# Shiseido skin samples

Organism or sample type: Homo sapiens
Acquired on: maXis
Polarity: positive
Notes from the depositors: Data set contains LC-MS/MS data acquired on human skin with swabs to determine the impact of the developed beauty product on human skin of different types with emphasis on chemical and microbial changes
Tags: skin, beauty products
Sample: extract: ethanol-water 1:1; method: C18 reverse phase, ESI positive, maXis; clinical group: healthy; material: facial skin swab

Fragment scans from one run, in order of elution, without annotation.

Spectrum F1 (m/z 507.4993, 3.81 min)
507.500 1.000 / 498.488 0.580 / 334.857 0.189 /
360.347 0.188 / 250.886 0.172 / 420.874 0.169 /
498.660 0.167 / 451.445 0.151 / 451.496 0.144 /
329.882 0.140 / 330.896 0.138 / 485.374 0.136 /
89.058 0.133 / 339.988 0.133 / 452.774 0.124 /
442.375 0.122 / 454.926 0.119 / 390.864 0.116 /
392.793 0.114 / 289.191 0.111 / 473.317 0.111 /
416.880 0.109 / 211.099 0.104 / 505.333 0.103 /
374.811 0.100 / 464.857 0.096 / 499.002 0.096 /
175.988 0.095

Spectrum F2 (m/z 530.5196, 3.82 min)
507.505 1.000 / 181.037 0.317 / 428.151 0.275 /
508.025 0.262 / 363.388 0.254 / 501.000 0.230 /
519.525 0.230 / 317.938 0.228 / 499.496 0.225 /
510.787 0.222 / 433.330 0.220 / 515.957 0.217 /
510.000 0.214 / 345.892 0.212 / 377.262 0.212 /
520.522 0.209 / 454.931 0.204 / 440.349 0.198 /
319.937 0.175 / 525.946 0.175 / 251.825 0.169 /
390.800 0.169 / 492.829 0.169 / 512.325 0.169 /
411.953 0.161 / 431.939 0.156 / 484.838 0.156 /
318.862 0.143

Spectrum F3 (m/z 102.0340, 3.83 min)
88.023 1.000 / 97.028 0.906 / 79.018 0.718 /
84.959 0.231 / 91.030 0.216 / 97.076 0.148 /
89.013 0.044

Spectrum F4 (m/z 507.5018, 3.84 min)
507.507 1.000 / 498.500 0.615 / 498.450 0.220 /
238.957 0.213 / 107.076 0.190 / 498.610 0.183 /
285.828 0.180 / 498.659 0.171 / 494.852 0.163 /
288.867 0.161 / 297.072 0.153 / 498.993 0.153 /
341.870 0.150 / 312.960 0.147 / 452.999 0.144 /
433.347 0.141 / 335.951 0.139 / 369.387 0.139 /
294.906 0.137 / 480.545 0.133 / 321.916 0.131 /
424.833 0.131 / 248.941 0.130 / 311.915 0.126 /
374.813 0.125 / 489.590 0.117 / 340.927 0.115 /
325.130 0.107

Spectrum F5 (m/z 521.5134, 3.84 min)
507.497 1.000 / 498.488 0.426 / 508.001 0.303 /
211.111 0.275 / 161.066 0.260 / 432.152 0.258 /
506.821 0.246 / 343.911 0.244 / 499.156 0.225 /
348.985 0.221 / 434.809 0.221 / 480.539 0.221 /
469.978 0.219 / 315.262 0.213 / 481.783 0.213 /
321.842 0.205 / 448.988 0.201 / 310.977 0.184 /
396.895 0.184 / 302.823 0.182 / 509.504 0.180 /
314.211 0.178 / 508.502 0.172 / 434.326 0.170 /
330.977 0.168 / 449.321 0.158 / 519.001 0.158 /
516.514 0.154

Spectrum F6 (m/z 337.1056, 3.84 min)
337.103 1.000 / 212.914 0.296 / 243.868 0.275 /
310.262 0.220 / 255.957 0.207 / 331.220 0.181 /
326.927 0.149 / 333.222 0.136 / 290.892 0.115 /
328.002 0.073 / 288.922 0.063 / 310.908 0.055

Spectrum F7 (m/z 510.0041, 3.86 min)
507.499 1.000 / 498.495 0.208 / 498.995 0.102 /
510.007 0.065 / 488.264 0.064 / 507.996 0.059 /
451.488 0.058 / 507.444 0.050 / 337.867 0.049 /
442.398 0.048 / 492.974 0.047 / 115.079 0.040 /
451.540 0.040 / 505.850 0.040 / 230.850 0.040 /
430.257 0.039 / 236.977 0.038 / 393.867 0.038 /
375.986 0.037 / 491.013 0.037 / 477.401 0.036 /
290.121 0.036 / 345.059 0.034 / 364.839 0.034 /
408.982 0.033 / 499.494 0.033 / 446.866 0.031 /
453.288 0.028

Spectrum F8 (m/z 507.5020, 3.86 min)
498.500 1.000 / 347.279 0.403 / 499.501 0.350 /
451.494 0.293 / 376.404 0.270 / 399.362 0.252 /
344.841 0.229 / 371.876 0.224 / 481.819 0.224 /
433.954 0.216 / 325.319 0.203 / 171.980 0.195 /
452.924 0.182 / 455.944 0.180 / 379.895 0.172 /
219.068 0.152 / 370.878 0.149 / 255.840 0.139 /
302.924 0.136 / 361.946 0.121 / 392.891 0.121 /
247.920 0.110 / 498.935 0.090 / 225.129 0.049

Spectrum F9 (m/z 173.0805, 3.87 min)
173.078 1.000 / 150.014 0.218 / 168.027 0.105 /
119.956 0.026 / 155.972 0.022

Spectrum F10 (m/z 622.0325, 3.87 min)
622.031 1.000 / 335.349 0.152 / 561.785 0.142 /
482.891 0.131 / 604.079 0.131 / 198.048 0.128 /
579.871 0.127 / 339.122 0.124 / 538.022 0.119 /
421.329 0.118 / 554.286 0.117 / 404.878 0.113 /
466.912 0.108 / 364.847 0.106 / 413.985 0.102 /
361.876 0.097 / 498.357 0.096 / 373.977 0.093 /
461.279 0.093 / 587.124 0.088 / 497.808 0.087 /
343.919 0.086 / 417.318 0.084 / 464.881 0.082 /
539.986 0.074 / 249.023 0.065 / 410.842 0.065 /
552.779 0.063

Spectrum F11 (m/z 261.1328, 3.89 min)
261.130 1.000 / 194.918 0.085 / 259.178 0.071 /
259.112 0.064 / 207.053 0.058

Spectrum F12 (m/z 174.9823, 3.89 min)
174.983 1.000 / 156.989 0.124

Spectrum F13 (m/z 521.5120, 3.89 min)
507.502 1.000 / 498.492 0.491 / 419.842 0.381 /
453.947 0.253 / 229.928 0.245 / 320.892 0.216 /
248.915 0.210 / 446.067 0.208 / 380.844 0.206 /
521.510 0.204 / 509.987 0.193 / 271.129 0.184 /
284.897 0.184 / 321.900 0.184 / 508.494 0.184 /
276.144 0.182 / 424.516 0.178 / 334.283 0.177 /
466.803 0.171 / 187.946 0.158 / 505.051 0.156 /
268.922 0.143 / 319.989 0.143 / 424.995 0.143 /
386.472 0.138 / 321.931 0.123 / 516.503 0.108 /
398.855 0.102

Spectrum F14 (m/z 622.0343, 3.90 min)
622.032 1.000 / 269.935 0.122 / 489.258 0.117 /
557.956 0.117 / 524.794 0.115 / 222.004 0.112 /
245.932 0.099 / 617.265 0.095 / 254.921 0.091 /
543.736 0.090 / 289.951 0.089 / 502.825 0.087 /
527.784 0.085 / 400.353 0.084 / 579.566 0.084 /
586.850 0.083 / 430.988 0.080 / 599.772 0.080 /
559.771 0.078 / 342.948 0.074 / 441.815 0.074 /
175.095 0.072 / 421.829 0.072 / 399.875 0.069 /
288.898 0.068 / 500.844 0.068 / 353.955 0.067 /
393.972 0.067

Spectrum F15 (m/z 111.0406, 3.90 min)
88.024 1.000 / 98.028 0.724 / 100.029 0.577 /
100.007 0.312 / 100.063 0.300 / 100.118 0.194 /
86.999 0.129 / 100.129 0.112

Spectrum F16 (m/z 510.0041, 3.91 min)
507.499 1.000 / 498.493 0.522 / 277.930 0.383 /
386.474 0.370 / 411.944 0.329 / 461.818 0.316 /
472.938 0.307 / 207.054 0.304 / 466.027 0.279 /
433.947 0.247 / 498.693 0.234 / 314.355 0.228 /
391.304 0.225 / 496.296 0.222 / 468.806 0.218 /
292.179 0.206 / 324.360 0.206 / 485.229 0.206 /
227.122 0.203 / 337.121 0.203 / 238.082 0.199 /
489.813 0.199 / 319.926 0.196 / 448.844 0.168 /
472.839 0.168 / 337.950 0.165 / 486.991 0.161 /
254.092 0.133

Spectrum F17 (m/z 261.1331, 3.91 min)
261.130 1.000 / 180.931 0.201 / 223.946 0.159 /
243.101 0.110 / 215.947 0.081 / 214.986 0.062

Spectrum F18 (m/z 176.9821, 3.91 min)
176.982 1.000 / 158.994 0.448 / 115.970 0.397 /
141.954 0.373 / 169.053 0.349 / 133.066 0.329 /
97.990 0.282 / 130.969 0.254 / 160.079 0.238 /
157.968 0.234 / 135.039 0.210 / 116.930 0.194 /
171.135 0.147

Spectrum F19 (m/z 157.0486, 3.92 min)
157.048 1.000 / 134.981 0.186 / 143.041 0.169 /
120.979 0.162 / 114.110 0.029

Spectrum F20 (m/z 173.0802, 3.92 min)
173.081 1.000 / 115.967 0.319 / 154.969 0.280 /
134.939 0.171

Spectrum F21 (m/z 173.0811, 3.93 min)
173.078 1.000 / 124.974 0.630 / 142.986 0.199 /
130.038 0.180 / 167.950 0.126 / 156.975 0.123 /
148.052 0.093 / 151.939 0.064 / 83.874 0.032

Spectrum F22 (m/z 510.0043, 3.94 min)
498.487 1.000 / 507.500 0.687 / 498.993 0.268 /
508.010 0.156 / 452.501 0.140 / 465.067 0.121 /
498.668 0.112 / 232.923 0.111 / 277.925 0.109 /
351.971 0.107 / 479.851 0.103 / 276.829 0.102 /
489.990 0.100 / 368.884 0.099 / 454.926 0.094 /
298.897 0.092 / 359.020 0.089 / 414.826 0.089 /
359.260 0.088 / 291.937 0.085 / 236.155 0.084 /
507.220 0.079 / 211.026 0.077 / 240.168 0.077 /
499.504 0.077 / 485.992 0.075 / 321.946 0.073 /
477.027 0.069

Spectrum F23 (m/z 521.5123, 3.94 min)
507.491 1.000 / 498.494 0.507 / 329.815 0.412 /
507.997 0.345 / 428.868 0.296 / 340.924 0.280 /
455.831 0.278 / 413.921 0.272 / 507.913 0.264 /
374.814 0.248 / 465.127 0.237 / 255.979 0.234 /
171.008 0.232 / 359.991 0.224 / 267.916 0.221 /
464.012 0.221 / 480.026 0.218 / 472.845 0.213 /
376.873 0.208 / 274.890 0.202 / 229.937 0.191 /
519.486 0.186 / 427.461 0.183 / 235.845 0.178 /
395.978 0.178 / 438.824 0.178 / 499.006 0.178 /
294.847 0.175

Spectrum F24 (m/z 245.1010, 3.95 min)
245.098 1.000 / 224.031 0.096 / 203.058 0.087

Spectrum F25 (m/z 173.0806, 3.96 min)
173.078 1.000 / 124.974 0.354 / 115.968 0.258 /
106.963 0.251

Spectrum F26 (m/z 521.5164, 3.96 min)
507.495 1.000 / 498.491 0.515 / 499.004 0.276 /
519.511 0.265 / 480.317 0.232 / 418.104 0.221 /
457.806 0.186 / 386.996 0.182 / 517.010 0.178 /
479.887 0.169 / 186.033 0.156 / 451.512 0.149 /
323.030 0.143 / 520.008 0.135 / 430.849 0.133 /
363.050 0.130 / 432.756 0.127 / 443.997 0.124 /
519.232 0.124 / 329.885 0.123 / 354.945 0.121 /
510.017 0.120 / 510.137 0.120 / 369.907 0.117 /
516.160 0.115 / 498.240 0.109 / 415.806 0.106 /
499.522 0.106

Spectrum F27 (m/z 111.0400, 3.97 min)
96.013 1.000 / 88.023 0.792 / 91.024 0.431 /
100.031 0.300

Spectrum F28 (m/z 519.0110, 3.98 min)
507.502 1.000 / 498.496 0.851 / 328.877 0.290 /
250.916 0.215 / 115.019 0.213 / 339.978 0.206 /
435.935 0.192 / 379.119 0.188 / 461.001 0.188 /
229.926 0.185 / 362.308 0.168 / 332.897 0.167 /
350.973 0.161 / 482.305 0.156 / 188.988 0.151 /
397.780 0.149 / 283.170 0.143 / 320.914 0.143 /
497.712 0.142 / 398.782 0.138 / 506.411 0.138 /
511.569 0.133 / 516.497 0.131 / 168.934 0.127 /
392.852 0.125 / 438.844 0.125 / 466.787 0.125 /
321.935 0.124

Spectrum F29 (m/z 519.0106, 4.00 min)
507.497 1.000 / 498.490 0.477 / 433.506 0.158 /
395.487 0.156 / 516.996 0.151 / 453.941 0.147 /
482.991 0.126 / 339.981 0.116 / 224.086 0.113 /
461.454 0.112 / 229.918 0.107 / 508.007 0.103 /
348.983 0.100 / 250.911 0.096 / 480.493 0.096 /
378.724 0.093 / 385.936 0.093 / 95.084 0.091 /
228.912 0.090 / 322.918 0.090 / 481.804 0.084 /
194.986 0.083 / 497.966 0.079 / 463.252 0.077 /
166.028 0.076 / 178.959 0.076 / 498.993 0.074 /
509.913 0.065

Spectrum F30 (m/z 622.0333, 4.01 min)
622.033 1.000 / 534.886 0.239 / 438.835 0.181 /
469.785 0.177 / 175.987 0.152 / 139.029 0.146 /
415.984 0.145 / 289.959 0.142 / 468.295 0.142 /
480.811 0.140 / 247.933 0.135 / 410.765 0.123 /
246.928 0.120 / 411.979 0.117 / 505.307 0.117 /
558.239 0.117 / 318.985 0.107 / 476.841 0.105 /
494.014 0.104 / 504.900 0.102 / 446.874 0.100 /
572.844 0.100 / 273.873 0.097 / 540.016 0.097 /
518.282 0.094 / 426.247 0.079 / 476.014 0.079 /
558.029 0.078

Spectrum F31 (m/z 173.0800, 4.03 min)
173.077 1.000 / 149.941 0.188 / 154.995 0.160 /
157.144 0.105 / 138.965 0.083

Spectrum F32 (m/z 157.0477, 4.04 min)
157.049 1.000 / 83.050 0.225 / 120.979 0.207 /
139.114 0.200

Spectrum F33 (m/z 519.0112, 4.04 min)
507.497 1.000 / 498.489 0.518 / 519.011 0.259 /
476.546 0.223 / 229.924 0.220 / 516.500 0.215 /
507.998 0.204 / 339.969 0.199 / 221.113 0.171 /
508.558 0.171 / 386.978 0.160 / 228.922 0.159 /
501.961 0.146 / 415.910 0.144 / 455.938 0.144 /
311.963 0.143 / 321.934 0.141 / 330.828 0.138 /
453.293 0.133 / 434.828 0.126 / 436.964 0.126 /
134.991 0.122 / 206.995 0.122 / 321.873 0.122 /
514.098 0.119 / 426.836 0.110 / 297.971 0.107 /
342.817 0.107

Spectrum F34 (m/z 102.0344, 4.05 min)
88.022 1.000 / 84.961 0.459 / 79.018 0.309 /
97.029 0.192 / 99.857 0.085

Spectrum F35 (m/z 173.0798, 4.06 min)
173.082 1.000 / 156.974 0.470 / 131.967 0.351 /
149.925 0.272

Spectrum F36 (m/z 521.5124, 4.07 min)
507.505 1.000 / 508.004 0.472 / 498.493 0.435 /
516.510 0.335 / 509.997 0.314 / 395.481 0.223 /
398.887 0.203 / 484.805 0.168 / 343.863 0.164 /
434.315 0.164 / 454.934 0.164 / 470.803 0.154 /
499.021 0.151 / 493.871 0.143 / 368.969 0.141 /
504.582 0.139 / 215.890 0.135 / 95.012 0.133 /
458.970 0.126 / 481.824 0.126 / 291.976 0.123 /
508.496 0.122 / 400.914 0.120 / 519.001 0.120 /
504.660 0.117 / 248.921 0.116 / 510.523 0.113 /
451.486 0.107

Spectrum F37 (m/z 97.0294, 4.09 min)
78.999 1.000 / 97.031 0.664

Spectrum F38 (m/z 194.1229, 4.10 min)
176.982 1.000 / 158.974 0.485 / 140.958 0.452 /
174.975 0.423 / 175.079 0.356 / 190.972 0.347 /
176.933 0.284 / 156.964 0.159 / 177.030 0.063

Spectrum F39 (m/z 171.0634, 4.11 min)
171.064 1.000 / 96.993 0.375 / 144.984 0.294 /
151.980 0.244 / 149.938 0.227 / 151.939 0.186

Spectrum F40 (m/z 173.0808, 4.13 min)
173.078 1.000 / 156.975 0.230 / 133.976 0.161 /
136.975 0.161 / 149.943 0.148 / 148.058 0.132

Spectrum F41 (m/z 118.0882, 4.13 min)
118.087 1.000 / 106.535 0.120

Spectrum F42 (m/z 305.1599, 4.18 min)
305.156 1.000 / 267.864 0.257 / 269.117 0.215 /
141.177 0.142 / 224.905 0.128 / 296.939 0.102 /
287.900 0.042

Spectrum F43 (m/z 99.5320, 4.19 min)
97.030 1.000 / 88.025 0.378 / 87.930 0.346 /
88.071 0.215

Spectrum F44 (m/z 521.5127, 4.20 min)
507.503 1.000 / 498.495 0.668 / 509.994 0.372 /
404.991 0.370 / 460.998 0.331 / 519.004 0.326 /
480.479 0.293 / 283.902 0.264 / 453.951 0.251 /
159.099 0.232 / 519.518 0.230 / 256.973 0.218 /
375.873 0.209 / 508.010 0.203 / 414.179 0.201 /
266.944 0.193 / 426.388 0.193 / 455.996 0.192 /
498.989 0.190 / 494.503 0.188 / 334.317 0.186 /
103.076 0.182 / 458.272 0.176 / 361.750 0.171 /
320.923 0.163 / 250.913 0.157 / 343.838 0.155 /
480.449 0.138

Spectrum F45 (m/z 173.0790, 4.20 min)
173.079 1.000 / 133.982 0.355 / 134.981 0.297 /
149.011 0.261 / 156.964 0.182 / 150.158 0.061

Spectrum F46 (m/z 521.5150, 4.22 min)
507.497 1.000 / 498.498 0.917 / 498.993 0.316 /
395.816 0.288 / 520.008 0.262 / 433.957 0.239 /
235.904 0.230 / 385.476 0.230 / 343.788 0.224 /
250.919 0.194 / 396.481 0.194 / 402.888 0.186 /
352.906 0.181 / 151.979 0.179 / 487.006 0.179 /
188.980 0.175 / 270.916 0.175 / 503.653 0.173 /
268.934 0.168 / 336.851 0.168 / 427.837 0.166 /
247.085 0.164 / 244.920 0.156 / 368.980 0.154 /
319.946 0.151 / 448.858 0.149 / 363.803 0.147 /
471.211 0.145

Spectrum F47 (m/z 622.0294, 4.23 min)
622.030 1.000 / 462.798 0.201 / 363.337 0.172 /
554.276 0.151 / 293.902 0.136 / 430.352 0.127 /
268.004 0.126 / 536.842 0.122 / 323.360 0.121 /
468.836 0.119 / 422.141 0.117 / 418.892 0.114 /
354.331 0.108 / 557.991 0.105 / 540.993 0.104 /
476.285 0.101 / 351.361 0.100 / 177.123 0.091 /
494.303 0.089 / 351.979 0.088 / 429.341 0.088 /
519.993 0.088 / 346.983 0.087 / 246.928 0.085 /
393.975 0.085 / 455.876 0.085 / 410.842 0.081 /
428.848 0.081

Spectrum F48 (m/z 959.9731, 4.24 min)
959.965 1.000 / 462.332 0.125 / 442.496 0.109 /
752.668 0.102 / 762.692 0.093 / 642.322 0.088 /
666.706 0.088 / 771.701 0.087 / 524.714 0.085 /
711.169 0.083 / 761.171 0.083 / 870.384 0.081 /
629.214 0.078 / 958.032 0.067 / 872.635 0.064 /
272.940 0.060 / 957.970 0.058 / 662.683 0.052 /
944.305 0.043 / 945.024 0.043 / 626.753 0.035 /
903.992 0.035

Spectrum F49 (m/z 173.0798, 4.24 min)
173.080 1.000 / 133.986 0.333 / 154.959 0.276 /
112.063 0.251 / 116.966 0.226 / 116.004 0.206 /
138.962 0.163 / 125.029 0.158 / 130.032 0.040

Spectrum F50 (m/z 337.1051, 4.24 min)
337.103 1.000 / 319.276 0.200 / 320.959 0.198 /
306.987 0.161 / 320.977 0.155 / 288.925 0.154 /
140.064 0.139 / 309.896 0.137 / 194.909 0.134 /
335.180 0.109 / 256.885 0.102 / 317.202 0.102 /
320.673 0.091 / 303.134 0.086 / 254.940 0.080 /
300.893 0.066 / 317.895 0.057 / 309.987 0.034 /
96.003 0.032 / 141.045 0.032

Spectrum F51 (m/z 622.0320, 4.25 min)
622.035 1.000 / 411.819 0.181 / 445.460 0.155 /
472.267 0.151 / 482.795 0.136 / 518.252 0.130 /
393.803 0.124 / 460.761 0.111 / 586.785 0.108 /
337.106 0.107 / 447.848 0.104 / 539.997 0.103 /
165.092 0.096 / 212.166 0.096 / 267.940 0.096 /
602.878 0.096 / 425.913 0.092 / 269.004 0.091 /
466.870 0.091 / 269.136 0.088 / 393.989 0.088 /
477.977 0.088 / 353.817 0.069 / 290.922 0.066 /
369.879 0.065 / 361.021 0.062 / 563.510 0.062 /
484.813 0.055
